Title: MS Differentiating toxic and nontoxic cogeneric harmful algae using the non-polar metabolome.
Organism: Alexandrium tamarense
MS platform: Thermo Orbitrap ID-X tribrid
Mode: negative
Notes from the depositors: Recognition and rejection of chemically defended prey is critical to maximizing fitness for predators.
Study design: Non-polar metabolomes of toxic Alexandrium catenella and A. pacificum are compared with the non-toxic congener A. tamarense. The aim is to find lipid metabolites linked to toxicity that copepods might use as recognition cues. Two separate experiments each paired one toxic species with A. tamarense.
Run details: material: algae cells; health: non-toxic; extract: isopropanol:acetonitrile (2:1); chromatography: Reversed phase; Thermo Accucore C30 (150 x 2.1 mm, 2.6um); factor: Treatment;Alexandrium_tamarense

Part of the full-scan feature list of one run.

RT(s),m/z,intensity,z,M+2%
72,422.159,1.8e5,-,-
72,441.192,1.4e5,-,-
72,421.223,1.2e5,1,-
72,357.207,1.2e5,-,-
72,347.180,1.2e5,-,-
73,708.309,2.1e5,-,-
73,988.526,1.9e5,-,-
73,459.203,1.5e5,1,-
73,263.166,3.2e5,1,-
73,194.082,1.8e5,-,-
73,939.512,1.6e5,-,-
73,831.312,1.2e5,1,-
73,575.253,1.0e5,-,-
74,699.158,4.3e5,1,14
74,345.183,3.2e5,1,-
74,709.302,2.0e5,1,-
74,590.250,1.4e5,-,-
74,259.002,1.3e5,-,-
74,552.319,5.1e5,-,-
74,707.305,5.1e5,-,-
74,289.181,2.4e5,-,-
74,1128.727,2.2e5,1,35
74,785.321,2.1e5,1,-
75,339.217,5.9e5,1,-
75,325.202,3.2e5,1,-
75,940.515,1.2e5,-,-
75,249.150,2.5e5,-,-
76,723.375,3.5e5,-,-
76,313.239,1.9e5,-,-
76,553.323,1.7e5,-,-
76,1391.685,1.6e5,1,-
76,1081.718,1.4e5,1,-
76,413.255,9.7e4,-,-
76,360.275,2.2e5,1,-
76,787.325,1.9e5,1,-
76,395.199,1.3e5,1,32
76,397.260,1.2e5,-,-
76,821.321,1.2e5,-,-
77,849.308,2.4e5,1,-
77,518.968,2.2e5,-,-
77,429.250,1.2e5,-,-
78,833.328,3.7e5,1,-
78,674.347,2.7e5,-,-
78,712.322,1.7e5,-,-
78,311.223,1.5e5,-,-
78,1394.705,3.6e5,-,-
78,759.216,2.3e5,1,-
78,724.378,1.7e5,-,-
78,736.340,1.5e5,1,-
78,299.160,1.5e5,-,-
78,551.254,1.2e5,1,-
79,939.500,3.3e5,1,16
79,509.332,1.6e5,1,-
79,971.505,4.6e5,1,15
79,1347.694,1.4e5,1,46
80,787.337,6.7e5,1,13
80,710.324,5.2e5,-,-
80,711.318,4.6e5,-,-
80,1393.701,4.4e5,-,-
80,775.431,1.5e5,-,-
80,525.327,9.9e4,1,-
80,554.333,5.1e5,1,-
80,1115.705,2.4e5,-,-
80,1395.708,1.9e5,-,-
80,354.236,1.0e5,-,-
81,353.233,2.4e5,-,-
81,239.068,1.9e5,-,-
81,492.319,1.4e5,-,-
81,432.279,1.4e5,-,-
81,173.435,1.5e5,-,-
81,1151.632,1.3e5,1,-
82,327.254,1.1e5,-,-
83,807.436,6.2e5,1,14
83,1229.633,2.1e5,1,41
83,699.195,1.5e5,1,-
83,620.344,1.4e5,-,-
83,312.172,4.8e5,-,-
83,543.283,2.6e5,1,-
83,359.222,2.3e5,-,-
83,889.448,1.7e5,1,-
83,444.193,1.4e5,2,-
83,453.242,1.1e5,-,-
84,493.227,2.5e5,1,-
84,1013.455,2.0e5,1,-
84,900.480,1.0e5,-,-
84,1128.727,2.9e5,-,-
84,829.387,1.6e5,1,-
84,610.286,1.3e5,-,-
84,652.297,1.1e5,-,-
84,531.282,1.0e5,-,-
84,413.182,9.6e4,-,-
85,1055.536,2.0e5,1,-
85,1019.559,2.0e5,1,-
85,573.274,2.0e5,-,-
85,373.202,1.5e5,-,-
85,325.238,1.5e5,-,-
85,841.386,1.4e5,-,-
85,685.239,1.3e5,1,-
85,667.264,1.3e5,1,-
85,1133.552,1.0e5,-,-
85,847.376,9.8e4,-,-
85,439.190,1.7e5,-,-
85,366.273,1.4e5,-,-
85,817.387,1.4e5,1,-
85,477.164,1.4e5,1,-
85,627.211,1.3e5,-,-
85,273.187,1.2e5,-,-
85,1037.537,1.2e5,-,-
86,1127.724,3.6e5,-,-
86,475.167,2.3e5,-,-
86,803.495,1.8e5,1,-
86,1129.722,1.4e5,1,-
86,422.140,1.3e5,-,-
86,529.259,1.3e5,-,-
86,572.271,6.4e5,-,-
86,1081.718,1.7e5,1,-
87,479.266,5.6e5,-,-
87,1016.617,2.0e5,1,-
87,835.467,1.5e5,1,-
87,415.249,1.4e5,-,-
87,253.093,1.1e5,-,-
87,365.269,6.1e5,-,-
87,279.164,2.4e5,-,-
87,819.457,2.1e5,1,-
87,277.145,2.0e5,-,-
87,317.212,1.3e5,-,-
87,481.271,9.7e4,-,-
88,558.327,3.3e5,1,-
88,323.168,2.0e5,-,-
89,592.264,3.7e5,-,-
89,568.963,2.1e5,-,-
89,589.143,2.0e5,-,-
89,477.323,1.6e5,-,-
89,857.418,1.5e5,1,-
89,672.114,1.1e5,-,-
89,638.254,5.2e5,1,-
89,275.202,3.1e5,-,-
89,326.187,2.8e5,-,-
89,645.343,2.7e5,-,-
89,1067.580,2.5e5,1,-
89,415.318,1.5e5,-,-
89,508.314,1.3e5,-,-
89,729.441,1.3e5,1,-
89,200.859,1.3e5,-,-
90,291.197,6.1e5,1,-
90,790.447,4.9e5,1,12
90,195.811,3.5e5,-,-
90,671.163,2.1e5,1,-
90,450.204,2.0e5,1,-
90,591.140,1.8e5,-,-
90,279.164,1.7e5,-,-
90,173.436,1.4e5,-,-
90,653.382,1.1e5,-,-
90,637.323,1.0e5,-,-
90,395.259,6.0e5,1,-
90,197.808,4.7e5,-,-
90,825.474,2.5e5,1,-
90,199.805,2.1e5,-,-
90,312.168,1.3e5,-,-
90,725.379,1.3e5,-,-
90,593.267,1.1e5,-,-
90,233.155,1.0e5,-,-
91,821.473,2.1e5,1,-
91,721.365,1.8e5,-,-
91,291.161,1.4e5,-,-
91,575.290,1.1e5,-,-
91,192.989,1.0e5,-,-
91,1025.479,3.3e5,1,-
91,379.156,1.4e5,-,-
91,1011.536,9.8e4,-,-
92,671.349,5.4e5,1,-
92,601.356,1.1e5,-,-
92,574.286,3.3e5,-,-
92,1069.596,3.0e5,1,22
92,688.425,1.8e5,1,-
92,643.288,1.5e5,-,-
92,536.233,1.4e5,-,-
92,623.344,1.2e5,-,-
92,412.226,9.8e4,-,-
93,511.292,6.1e5,1,-
93,772.504,5.6e5,1,13
93,747.281,4.5e5,1,10
93,751.406,1.7e5,1,-
93,315.254,1.3e5,-,-
93,837.483,1.3e5,1,-
93,405.016,1.2e5,-,-
93,379.249,9.8e4,-,-
94,633.303,4.3e5,1,-
94,422.255,3.5e5,1,-
94,899.474,3.3e5,1,-
94,933.434,3.0e5,1,-
94,376.249,1.5e5,-,-
94,612.302,9.5e4,-,-
94,967.669,3.7e5,1,24
94,496.306,3.6e5,1,37
94,538.751,3.6e5,1,-
94,546.743,3.2e5,-,-
94,1217.859,2.8e5,1,34
94,701.291,2.1e5,1,-
94,574.320,2.1e5,-,-
94,481.258,1.7e5,-,-
94,653.317,1.5e5,-,-
94,623.275,1.2e5,-,-
94,646.346,1.1e5,-,-
95,1118.664,3.5e5,1,33
95,490.243,2.3e5,1,-
95,405.228,1.4e5,-,-
95,413.270,3.5e5,1,-
95,872.535,3.4e5,1,-
95,1065.667,2.4e5,1,32
95,447.316,1.6e5,-,-
95,882.421,1.3e5,-,-
95,383.280,1.2e5,-,-
96,941.660,5.2e5,1,37
96,951.689,5.0e5,1,18
96,541.752,2.1e5,-,-
96,422.230,4.2e5,-,-
96,1019.677,1.8e5,1,-
96,862.414,1.0e5,-,-
97,477.271,2.7e5,1,-
97,341.212,2.5e5,1,-
97,399.275,1.2e5,-,-
97,685.179,1.2e5,-,-
97,663.426,1.1e5,1,-
97,881.418,3.1e5,-,-
97,655.333,1.7e5,-,-
97,295.228,1.5e5,-,-
97,641.189,1.1e5,1,-
97,679.333,1.1e5,-,-
98,326.187,4.8e5,-,-
98,861.410,2.3e5,-,-
98,667.333,1.4e5,-,-
99,618.960,2.1e5,-,-
99,895.433,1.8e5,-,-
99,534.283,1.2e5,-,-
99,707.343,2.9e5,1,-
99,446.245,2.5e5,1,-
99,337.184,1.0e5,-,-
100,293.179,2.7e5,-,-
100,720.344,2.3e5,1,-
100,466.295,2.2e5,-,-
100,771.381,2.1e5,-,-
100,709.288,1.1e5,-,-
100,397.227,2.9e5,-,-
100,675.355,2.7e5,-,-
100,346.144,1.1e5,-,-
101,450.268,6.8e5,-,-
101,435.312,5.3e5,1,-
101,618.959,2.3e5,-,-
101,249.150,2.1e5,-,-
101,982.594,1.4e5,1,-
101,661.338,1.0e5,-,-
101,455.014,1.0e5,-,-
101,1253.720,1.0e5,-,-
101,754.295,1.0e5,-,-
102,411.254,6.5e5,1,-
102,546.331,2.8e5,1,20
102,464.256,1.6e5,-,-
102,445.242,1.2e5,-,-
102,651.300,1.0e5,-,-
102,604.349,9.8e4,-,-
102,397.238,6.1e5,1,-
102,1157.704,2.7e5,1,50
102,294.183,1.7e5,-,-
102,772.385,1.1e5,-,-
103,501.287,3.4e5,1,-
103,1235.720,2.5e5,-,-
103,173.436,2.4e5,-,-
103,788.975,2.2e5,-,-
103,547.334,2.0e5,1,-
103,1265.982,1.0e5,-,-
104,381.265,5.3e5,1,-
104,736.323,2.0e5,-,-
104,854.546,1.9e5,1,-
104,355.285,1.7e5,-,-
104,1144.680,4.4e5,1,38
104,447.255,2.4e5,-,-
104,602.137,1.7e5,-,-
104,610.636,1.7e5,-,-
104,683.401,1.6e5,-,-
105,1447.919,3.0e5,1,51
105,441.253,2.4e5,-,-
105,355.228,2.3e5,1,-
105,1236.723,1.9e5,-,-
105,1252.717,1.6e5,-,-
105,357.207,1.6e5,-,-
105,327.233,1.3e5,-,-
105,702.442,2.1e5,-,-
105,369.301,2.0e5,-,-
105,393.228,1.9e5,1,-
105,711.267,1.7e5,1,-
105,1227.753,1.4e5,1,-
105,485.280,1.3e5,-,-
105,423.291,9.7e4,-,-
106,559.312,6.7e5,1,-
106,1138.669,2.1e5,1,-
106,673.414,2.0e5,1,-
106,419.302,2.0e5,1,-
106,421.220,1.6e5,-,-
106,447.221,1.4e5,-,-
106,423.195,9.7e4,-,-
106,562.253,3.1e5,-,-
106,1070.664,1.4e5,1,-
106,291.008,1.3e5,-,-
106,717.349,1.1e5,-,-
107,297.244,4.5e5,1,-
107,653.301,1.8e5,1,-
107,529.306,1.2e5,-,-
107,204.989,1.2e5,-,-
107,392.247,5.3e5,1,-
107,250.145,3.2e5,-,-
107,577.284,3.1e5,-,-
107,327.191,2.8e5,-,-
107,1021.502,2.6e5,-,-
107,1053.510,1.4e5,1,-
107,521.354,1.2e5,-,-
107,437.023,1.1e5,-,-
107,573.331,1.1e5,-,-
107,353.215,1.1e5,-,-
107,192.989,1.0e5,-,-
107,617.357,9.7e4,-,-
108,837.431,3.1e5,1,-
108,789.483,1.6e5,-,-
108,664.406,1.4e5,1,-
108,971.535,1.2e5,-,-
108,393.172,1.1e5,-,-
108,415.249,9.9e4,-,-
109,340.203,4.8e5,-,-
109,805.326,3.4e5,1,-
109,499.269,2.3e5,1,45
109,523.350,1.1e5,-,-
109,423.007,1.0e5,-,-
109,520.350,3.8e5,-,-
109,719.365,3.2e5,1,-
109,634.359,3.1e5,1,-
109,623.273,2.6e5,1,-
109,857.433,2.1e5,1,-
109,731.365,1.8e5,1,-
109,635.307,1.5e5,-,-
109,1022.505,1.3e5,-,-
109,487.020,1.3e5,-,-
109,469.030,1.2e5,-,-
109,558.364,1.1e5,-,-
109,433.012,1.0e5,-,-
109,868.473,9.8e4,1,-
110,656.401,2.3e5,1,-
110,1023.518,1.9e5,1,-
110,861.465,1.8e5,-,-
110,741.260,1.5e5,1,85
110,862.414,1.4e5,-,-
110,515.266,1.1e5,-,-
110,341.269,1.0e5,-,-
110,387.026,9.5e4,-,-
110,571.288,1.9e5,1,-
110,299.099,1.7e5,-,-
110,569.022,1.1e5,-,-
111,367.285,2.0e5,-,-
111,663.426,1.9e5,1,-
111,909.449,1.8e5,1,-
111,367.216,1.3e5,-,-
111,861.410,2.3e5,-,-
111,668.957,1.8e5,-,-
112,707.470,6.8e5,1,11
112,725.379,4.9e5,1,-
112,423.236,3.0e5,-,-
112,159.975,2.7e5,-,-
112,921.449,2.5e5,1,-
112,784.994,2.5e5,1,-
112,449.164,2.2e5,-,-
112,898.971,1.9e5,1,-
112,506.162,1.6e5,-,-
112,373.010,1.5e5,-,-
112,441.265,1.2e5,-,-
112,458.236,1.2e5,-,-
112,418.263,3.4e5,1,-
112,671.200,3.3e5,1,13
112,362.237,2.0e5,-,-
112,395.244,1.9e5,-,-
112,706.474,1.8e5,-,-
112,701.210,1.7e5,1,-
112,756.433,1.3e5,1,-
112,1280.358,1.0e5,-,-
113,861.434,3.3e5,1,-
113,519.274,2.7e5,1,-
113,733.380,2.4e5,1,-
113,602.352,1.9e5,1,-
113,474.344,1.8e5,1,-
113,449.236,1.5e5,-,-
113,659.236,1.4e5,-,-
113,416.338,1.4e5,-,-
113,1023.732,1.3e5,1,-
114,824.447,5.5e5,1,-
114,1263.360,3.0e5,1,49
114,869.548,2.4e5,1,-
114,823.542,2.3e5,1,-
114,1159.554,2.0e5,-,-
114,671.474,1.8e5,1,-
114,411.242,1.8e5,-,-
114,673.338,1.5e5,1,-
114,653.301,1.5e5,1,-
